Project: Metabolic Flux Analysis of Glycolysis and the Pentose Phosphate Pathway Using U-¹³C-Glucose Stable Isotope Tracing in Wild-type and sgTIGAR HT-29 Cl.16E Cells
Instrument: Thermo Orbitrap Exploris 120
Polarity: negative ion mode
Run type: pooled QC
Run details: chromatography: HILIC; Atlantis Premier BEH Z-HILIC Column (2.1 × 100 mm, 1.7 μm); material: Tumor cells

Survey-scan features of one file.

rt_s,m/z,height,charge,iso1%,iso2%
1,169.834,6.0e4,-,-,-
1,167.837,4.9e4,-,-,-
1,245.845,4.1e4,-,-,-
1,247.843,4.0e4,-,-,-
1,164.928,3.8e4,-,-,-
1,171.831,3.3e4,-,-,-
1,161.885,3.3e4,-,-,-
1,203.853,2.3e4,-,-,-
2,223.798,5.0e4,-,-,-
2,159.887,4.1e4,-,-,-
2,221.801,3.4e4,-,-,-
2,225.796,3.1e4,-,-,-
2,166.926,2.5e4,-,-,-
2,180.923,2.4e4,-,-,-
2,178.815,5.8e4,-,-,-
2,155.874,5.8e4,-,-,-
2,224.803,5.5e4,-,-,-
2,176.817,3.5e4,-,-,-
2,180.813,2.9e4,-,-,-
3,157.872,3.5e4,-,-,-
3,226.801,3.4e4,-,-,-
4,226.932,2.2e5,-,-,-
4,188.986,1.5e5,1,5,-
4,208.931,4.5e4,-,-,-
4,202.887,4.4e4,-,-,-
4,229.906,3.2e4,-,-,-
4,184.902,2.6e4,-,-,-
4,262.898,2.5e4,-,-,-
4,268.942,1.9e5,1,7,-
4,195.906,1.3e5,-,-,-
4,208.921,8.4e4,-,-,-
4,310.935,2.1e4,-,-,-
5,168.887,2.0e5,1,3,34
5,241.899,9.6e4,-,-,-
5,159.879,9.6e4,-,-,-
5,213.917,8.8e4,-,-,-
5,230.980,8.1e4,-,-,-
5,286.898,6.6e4,-,-,-
5,161.876,6.2e4,-,-,-
5,184.877,3.5e4,-,-,-
5,235.950,2.8e4,-,-,-
5,211.905,2.1e4,-,-,-
5,164.836,9.3e4,-,-,-
5,216.877,9.3e4,-,-,-
5,191.855,6.7e4,-,-,-
5,271.917,6.0e4,-,-,-
5,231.978,4.2e4,-,-,-
6,185.866,3.8e4,-,-,-
6,304.909,3.1e4,-,-,-
6,247.872,2.1e4,-,-,-
6,215.960,8.7e4,-,-,-
20,160.935,8.5e4,-,-,-
21,245.895,1.9e5,-,-,-
21,171.885,8.2e4,-,-,-
21,372.160,6.4e4,-,-,-
21,351.233,6.1e4,-,-,-
21,383.109,5.7e4,-,-,-
21,166.040,5.2e4,-,-,-
21,163.840,3.6e4,-,-,-
21,217.878,3.5e4,-,-,-
21,375.185,2.0e5,-,-,-
21,313.079,1.8e5,-,-,-
21,186.114,1.6e5,-,-,-
21,390.240,1.5e5,-,-,-
21,219.175,1.5e5,1,25,-
21,329.155,1.4e5,-,-,-
21,158.939,1.4e5,-,-,-
21,225.008,1.2e5,-,-,-
21,371.066,9.7e4,-,-,-
21,209.949,8.6e4,-,-,-
21,307.122,8.0e4,-,-,-
21,395.262,7.6e4,-,-,-
21,299.044,6.6e4,-,-,-
21,300.026,6.5e4,-,-,-
21,216.881,6.4e4,-,-,-
21,190.859,6.1e4,-,-,-
21,291.196,5.6e4,-,-,-
21,359.153,5.5e4,-,-,-
21,194.906,5.4e4,-,-,-
21,192.856,4.7e4,-,-,-
21,201.957,4.3e4,-,-,-
21,341.154,4.3e4,-,-,-
21,153.869,4.0e4,-,-,-
21,218.876,3.5e4,-,-,-
21,235.121,3.1e4,-,-,-
21,264.161,2.5e4,-,-,-
21,315.075,2.4e4,-,-,-
22,385.307,1.8e5,-,-,-
22,367.231,1.7e5,-,-,-
22,277.166,1.4e5,-,-,-
22,367.358,1.1e5,-,-,-
22,291.091,1.1e5,-,-,-
22,335.225,9.4e4,-,-,-
22,248.166,7.3e4,-,-,-
22,341.118,6.7e4,-,-,-
22,246.150,6.3e4,-,-,-
22,359.223,6.3e4,-,-,-
22,353.342,5.8e4,-,-,-
22,292.138,5.5e4,-,-,-
22,237.092,5.1e4,-,-,-
